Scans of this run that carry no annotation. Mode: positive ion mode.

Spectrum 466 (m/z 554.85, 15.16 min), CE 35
质荷比;相对强度
419.12;35
441.07;35
461.04;100
497.37;41
525.43;59
532.38;30
536.33;53
537.08;67
545.15;47
546.15;44

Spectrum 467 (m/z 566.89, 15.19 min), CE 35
质荷比;相对强度
430.80;100
439.19;21
453.10;18
472.81;20
548.21;14
548.98;47
550.33;9
556.57;12
557.17;16
557.97;13

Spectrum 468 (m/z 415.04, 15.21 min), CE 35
质荷比;相对强度
300.89;15
320.95;4
326.92;100
344.89;9
396.99;12
399.26;5
405.14;8
406.06;8

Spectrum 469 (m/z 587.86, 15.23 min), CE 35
质荷比;相对强度
472.97;30
473.95;36
492.68;42
530.50;26
569.07;45
570.09;100
570.93;79
576.59;25
578.02;52
579.01;27

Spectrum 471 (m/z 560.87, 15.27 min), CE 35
质荷比;相对强度
425.12;42
446.13;30
446.92;66
466.35;36
467.06;63
503.49;24
542.11;100
543.13;77
551.20;60
552.13;51

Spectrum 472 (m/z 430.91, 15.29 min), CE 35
质荷比;相对强度
158.96;67
294.92;15
316.85;11
320.97;18
336.94;26
341.05;39
342.03;100
343.02;50
359.64;14
412.93;20

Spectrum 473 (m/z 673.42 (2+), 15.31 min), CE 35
质荷比;相对强度
228.21;19
275.18;26
300.05;49
371.20;38
374.34;36
399.22;58
545.55;22
558.88;35
654.88;39
655.57;100

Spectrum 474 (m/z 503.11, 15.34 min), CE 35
质荷比;相对强度
281.10;100
341.09;11
408.95;8
415.08;22
445.49;6
484.36;10
485.08;30
486.05;10
493.37;14
494.39;12

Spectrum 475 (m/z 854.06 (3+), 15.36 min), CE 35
质荷比;相对强度
560.82;16
739.30;12
740.06;12
832.04;19
833.18;55
834.43;22
835.41;25
836.42;100
837.84;22
847.10;20

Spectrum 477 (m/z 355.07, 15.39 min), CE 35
质荷比;相对强度
266.99;100
284.86;11
339.02;5

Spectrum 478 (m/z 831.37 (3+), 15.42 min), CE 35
质荷比;相对强度
694.84;12
716.88;25
786.40;17
809.92;21
811.40;24
812.80;53
814.04;100
815.36;52
816.08;57
818.01;15

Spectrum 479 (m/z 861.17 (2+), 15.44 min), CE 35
质荷比;相对强度
725.37;43
746.86;30
831.87;12
834.26;19
839.78;17
841.29;26
842.89;100
843.89;62
844.69;22
845.77;28

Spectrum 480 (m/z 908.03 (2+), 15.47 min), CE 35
质荷比;相对强度
753.11;18
793.86;13
874.31;30
878.87;59
883.67;28
887.30;38
888.29;28
889.36;30
890.27;100
891.51;46

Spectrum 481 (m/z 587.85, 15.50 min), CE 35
质荷比;相对强度
472.95;28
473.85;35
492.90;28
493.90;18
569.09;56
570.04;100
570.99;90
577.48;38
578.65;33
587.68;24

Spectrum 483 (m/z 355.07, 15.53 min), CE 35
质荷比;相对强度
266.98;100
284.89;14
339.08;4

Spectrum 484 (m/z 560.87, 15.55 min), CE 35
质荷比;相对强度
424.89;48
445.33;36
446.25;32
447.14;53
466.96;45
542.08;58
542.99;100
550.62;41
551.49;75
552.33;37

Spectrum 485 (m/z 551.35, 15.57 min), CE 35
质荷比;相对强度
260.14;8
292.30;5
295.12;5
387.24;17
405.37;22
423.25;50
436.94;10
456.77;5
532.81;23
533.45;100

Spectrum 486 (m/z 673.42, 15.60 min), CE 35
质荷比;相对强度
300.09;96
371.15;34
374.39;40
399.14;90
545.25;66
558.72;31
559.56;38
637.18;43
654.95;89
655.63;100

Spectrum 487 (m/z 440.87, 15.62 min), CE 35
质荷比;相对强度
158.93;40
327.91;22
397.05;23
411.66;22
420.28;26
422.86;78
423.81;100
424.82;66
432.16;36
433.14;32

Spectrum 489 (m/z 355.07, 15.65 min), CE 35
质荷比;相对强度
267.01;100
284.86;14
339.16;4

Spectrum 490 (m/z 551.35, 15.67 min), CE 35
质荷比;相对强度
260.21;9
292.21;6
387.31;15
405.40;20
423.21;55
436.88;8
532.79;17
533.49;100
541.54;5
542.19;6

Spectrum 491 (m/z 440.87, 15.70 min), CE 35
质荷比;相对强度
158.93;55
327.89;27
347.23;16
348.03;16
422.05;16
422.91;55
423.92;100
424.87;32
432.35;44
433.45;38

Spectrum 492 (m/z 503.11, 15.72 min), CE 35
质荷比;相对强度
221.14;8
281.09;100
341.10;10
389.09;9
408.84;9
415.18;25
484.19;10
485.12;30
493.49;22
494.43;14

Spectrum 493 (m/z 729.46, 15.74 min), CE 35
质荷比;相对强度
526.35;37
530.44;23
583.52;27
592.93;20
601.42;91
614.78;20
693.36;23
710.85;29
711.55;100
712.37;15

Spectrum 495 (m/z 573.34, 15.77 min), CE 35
质荷比;相对强度
332.16;5
445.27;100
458.98;8
554.83;5
555.53;6

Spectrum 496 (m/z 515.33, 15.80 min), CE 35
质荷比;相对强度
175.03;41
242.16;41
257.21;55
274.23;16
341.16;15
480.28;41
481.41;45
497.22;45
498.29;100
506.02;29

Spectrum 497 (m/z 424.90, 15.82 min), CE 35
质荷比;相对强度
158.91;100
311.02;10
330.26;8
331.02;20
395.34;9
405.59;10
406.35;14
407.05;31
415.36;29
416.26;14

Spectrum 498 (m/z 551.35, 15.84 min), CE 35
质荷比;相对强度
242.17;5
260.15;7
292.12;6
387.31;14
405.32;19
423.26;49
436.90;5
533.39;100
534.39;5
541.51;4

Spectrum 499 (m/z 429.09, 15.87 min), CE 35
质荷比;相对强度
293.05;10
315.07;5
318.98;6
341.07;100
358.10;8
411.00;10
419.87;5

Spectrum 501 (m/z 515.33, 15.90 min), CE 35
质荷比;相对强度
175.09;44
225.06;14
242.09;34
257.09;61
274.24;16
341.16;15
480.35;43
481.37;52
497.25;40
498.36;100

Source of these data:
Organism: Homo sapiens
Acquired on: Thermo LTQ XL
Method: gel loaded with 2ug_Protein
Material: sweat
Fraction: gel slice F
Treatment: exercise on treadmill
Sample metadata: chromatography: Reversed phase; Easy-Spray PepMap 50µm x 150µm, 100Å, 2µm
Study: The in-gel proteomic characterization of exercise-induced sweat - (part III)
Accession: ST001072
